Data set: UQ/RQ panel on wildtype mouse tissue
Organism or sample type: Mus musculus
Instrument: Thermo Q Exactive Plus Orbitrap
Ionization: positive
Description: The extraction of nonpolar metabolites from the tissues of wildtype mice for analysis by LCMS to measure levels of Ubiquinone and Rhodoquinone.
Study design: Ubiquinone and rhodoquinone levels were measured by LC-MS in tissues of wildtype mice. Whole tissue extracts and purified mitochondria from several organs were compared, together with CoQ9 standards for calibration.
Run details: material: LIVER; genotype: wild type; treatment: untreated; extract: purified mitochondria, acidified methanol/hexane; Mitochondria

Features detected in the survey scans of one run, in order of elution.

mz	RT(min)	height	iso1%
886.562	11.38	2.6e4	-
835.534	11.40	1.7e4	-
872.719	11.40	2.0e4	-
772.595	11.41	2.2e4	-
929.767	11.41	1.9e4	-
852.572	11.41	1.7e4	-
703.581	11.42	1.8e4	-
886.558	11.42	2.5e4	-
805.497	11.43	1.6e4	-
785.559	11.43	1.9e4	-
802.467	11.44	1.9e4	-
872.706	11.44	1.7e4	-
818.444	11.44	2.1e4	-
802.480	11.44	2.0e4	-
879.582	11.45	2.2e4	-
886.554	11.45	2.5e4	-
882.517	11.46	1.9e4	-
772.592	11.46	1.9e4	-
864.450	11.46	1.9e4	-
805.509	11.46	1.5e4	-
872.718	11.46	1.9e4	-
832.260	11.47	2.4e4	-
864.435	11.47	2.2e4	-
856.441	11.47	1.8e4	-
816.424	11.48	1.9e4	-
758.559	11.48	2.3e4	-
772.581	11.49	1.9e4	-
